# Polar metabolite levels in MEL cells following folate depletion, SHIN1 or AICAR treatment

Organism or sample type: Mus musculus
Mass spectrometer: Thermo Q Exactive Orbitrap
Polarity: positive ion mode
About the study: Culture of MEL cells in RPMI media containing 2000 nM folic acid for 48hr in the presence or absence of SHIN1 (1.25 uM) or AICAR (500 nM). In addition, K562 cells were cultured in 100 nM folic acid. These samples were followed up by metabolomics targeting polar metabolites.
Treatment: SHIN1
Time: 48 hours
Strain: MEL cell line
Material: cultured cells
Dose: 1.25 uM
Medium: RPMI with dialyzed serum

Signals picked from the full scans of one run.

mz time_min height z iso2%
102.055 8.70 4.8e6 - -
74.060 8.70 3.0e6 - -
276.192 8.72 3.6e6 1 -
125.076 8.74 1.2e7 - -
156.077 8.78 4.1e7 1 1
165.088 8.78 1.4e7 - -
132.077 8.82 6.6e6 - -
110.071 8.82 2.8e6 1 -
90.055 8.85 1.6e7 - -
441.163 8.89 5.4e7 1 3
129.066 8.89 1.1e7 - -
258.122 8.89 3.6e6 - -
336.088 8.89 2.5e6 - -
258.128 8.89 1.9e6 - -
280.092 8.91 1.0e7 1 -
258.110 8.93 7.9e8 1 1
132.066 8.93 1.8e8 1 1
86.060 8.93 7.5e6 1 -
362.084 8.93 6.3e6 1 1
515.214 8.93 4.1e6 1 4
114.055 8.93 3.5e6 1 -
284.106 8.93 3.1e6 1 -
259.108 8.93 2.2e6 - -
184.074 8.93 2.1e6 - -
90.055 9.01 5.5e7 1 1
94.062 9.01 3.0e6 - -
380.112 9.02 2.9e6 1 5
129.066 9.04 3.8e7 1 -
177.051 9.04 4.7e6 - -
217.130 9.04 3.4e6 1 -
252.144 9.04 1.8e6 1 -
154.057 9.08 6.9e6 - -
119.045 9.08 1.9e6 - -
333.086 9.08 1.9e6 1 -
187.035 9.16 3.2e6 - -
170.058 9.20 8.1e6 1 -
146.093 9.20 6.7e6 1 -
348.071 9.21 3.3e6 1 5
169.059 9.23 6.4e6 1 6
147.077 9.27 3.8e8 1 1
130.050 9.27 2.6e8 1 1
84.045 9.27 1.2e7 1 -
101.071 9.27 3.7e6 - -
148.074 9.27 2.7e6 - -
171.077 9.27 2.2e6 1 -
147.070 9.31 2.8e6 - -
332.562 9.33 1.7e7 2 -
542.069 9.33 1.7e6 1 7
664.117 9.35 3.5e7 1 6
123.055 9.35 8.9e6 1 -
249.108 9.35 4.9e6 1 2
348.140 9.35 2.7e6 1 -
87.055 9.35 2.5e6 - -
243.098 9.39 2.4e6 - -
133.061 9.42 6.8e7 1 1
90.055 9.42 1.0e7 - -
155.043 9.42 9.1e6 1 -
87.055 9.42 5.2e6 - -
116.034 9.42 5.1e6 1 -
177.040 9.42 3.5e6 1 -
136.061 9.50 6.3e6 1 -
277.103 9.50 4.3e6 1 2
446.187 9.50 1.8e6 1 4
104.071 9.54 8.2e6 1 -
90.055 9.54 8.1e6 1 -
162.076 9.54 3.2e6 1 -
166.071 9.54 1.8e6 - -
88.039 9.58 2.0e6 - -
120.066 9.61 2.4e6 - -
106.050 9.65 3.3e7 1 1
308.091 9.65 2.1e6 1 1
157.170 9.65 1.7e6 1 -
298.097 9.67 2.2e6 1 6
148.061 9.69 2.3e8 - -
399.145 9.69 6.0e7 1 3
102.055 9.69 6.4e6 - -
76.039 9.69 3.2e6 - -
258.110 9.73 3.7e7 1 -
216.063 9.73 7.4e6 1 -
146.165 9.73 5.7e6 - -
104.107 9.73 1.8e6 - -
148.054 9.77 4.5e6 - -
148.061 9.80 6.8e8 1 1
130.050 9.80 1.6e8 1 1
84.045 9.80 2.5e7 1 -
154.074 9.80 5.6e6 - -
170.043 9.80 4.0e6 - -
148.055 9.84 4.8e6 - -
148.066 9.84 3.4e6 - -
149.058 9.84 2.8e6 - -
184.074 9.88 8.5e8 1 1
206.056 9.88 7.7e6 1 -
125.000 9.88 2.9e6 - -
185.071 9.88 2.5e6 - -
367.140 9.90 3.6e7 1 -
184.082 9.92 5.7e6 - -
427.106 9.92 1.9e6 - -
88.039 9.96 2.5e6 - -
184.085 9.96 1.7e6 - -
262.051 9.99 2.7e7 1 4
134.045 9.99 2.5e7 1 -
280.103 9.99 1.7e7 1 2
262.092 9.99 4.4e6 1 3
116.034 9.99 2.3e6 - -
139.055 9.99 2.1e6 - -
357.123 9.99 1.8e6 - -
188.053 10.07 3.1e6 1 -
120.066 10.11 4.9e6 1 -
166.071 10.15 1.6e8 1 1
428.037 10.17 4.4e6 1 2
339.070 10.19 1.4e7 1 2
489.115 10.19 4.2e6 1 3
258.110 10.22 3.4e6 1 -
245.113 10.26 1.1e7 1 -
608.090 10.26 1.0e7 1 6
261.570 10.26 1.8e6 2 -
522.134 10.26 1.7e6 1 7
204.087 10.30 4.6e6 1 -
260.053 10.34 2.2e6 1 -
231.098 10.45 1.2e7 1 1
249.046 10.45 2.7e6 - -
258.110 10.65 2.6e6 1 -
296.098 10.66 1.8e6 1 -
314.108 10.68 4.2e6 1 3
230.066 10.68 3.3e6 1 -
308.091 10.70 3.5e6 1 -
335.074 10.76 4.1e6 1 2
147.077 10.88 6.9e6 1 -
258.110 10.88 6.2e6 1 -
132.066 10.88 4.8e6 - -
203.053 10.88 1.9e6 - -
246.061 10.99 3.6e6 1 -
231.011 11.03 2.5e7 1 2
287.064 11.07 1.1e7 - -
226.056 11.10 5.6e7 1 2
186.017 11.10 7.8e6 1 -
737.995 11.10 5.3e6 1 18
314.108 11.12 6.0e6 1 3
393.078 11.12 2.6e6 1 3
508.004 11.14 3.0e7 1 3
136.062 11.14 8.4e6 1 -
529.972 11.14 6.0e6 1 15
405.010 11.14 3.5e6 1 -
571.000 11.14 2.8e6 1 16
584.090 11.14 2.6e6 1 -
422.036 11.18 1.8e6 1 3
366.097 11.22 1.8e7 1 4
340.088 11.22 2.6e6 1 4
177.051 11.26 3.4e6 1 -
246.985 11.37 2.6e6 1 7
442.064 11.37 1.9e6 - -
123.055 11.37 1.7e6 1 -
375.115 11.41 3.8e7 1 2
427.096 11.41 6.0e6 1 8
318.082 11.43 3.7e6 1 2
187.001 11.45 2.3e6 - -
242.642 11.52 4.4e6 2 -
340.081 11.71 6.5e6 1 3
290.099 11.71 3.5e6 1 -
323.069 11.71 2.5e6 2 -
373.105 11.85 6.4e6 2 -
307.083 11.94 1.0e8 2 -
613.159 11.94 9.0e7 1 10
310.087 11.94 7.5e6 2 -
308.081 11.94 7.2e6 2 -
619.167 11.94 6.3e6 1 9
635.143 11.94 3.6e6 1 9
277.103 11.94 1.7e6 1 -
146.165 11.94 1.7e6 - -
464.098 12.06 1.8e6 1 4
189.160 12.10 3.8e6 1 -
308.091 12.10 1.9e6 - -
484.977 12.17 8.9e6 1 3
502.003 12.17 7.7e6 1 4
506.945 12.17 4.2e6 1 16
547.973 12.17 2.3e6 1 15
239.139 12.17 2.3e6 - -
210.061 12.21 2.4e6 1 -
322.993 12.25 2.0e6 1 3
215.017 12.29 6.2e6 1 1
116.071 12.41 2.6e6 1 -
483.993 12.48 4.1e6 1 3
161.129 12.64 5.4e6 1 -
144.102 12.64 1.8e6 1 -
306.076 12.91 3.2e7 1 4
328.058 12.91 2.4e6 1 5
467.108 13.13 2.2e6 1 3
523.999 13.13 2.4e6 - -
130.086 13.35 2.1e6 1 -
147.113 13.43 4.7e6 1 -
130.087 13.43 2.1e6 - -
155.127 13.45 1.1e7 - -
137.104 13.45 4.4e6 - -
246.181 13.48 6.5e6 1 -
130.098 13.77 1.9e6 - -
175.119 13.90 1.4e8 1 -
130.098 13.90 3.7e6 1 -
176.117 13.92 2.1e6 - -
127.098 13.94 2.4e6 - -
118.086 13.97 3.3e6 1 -
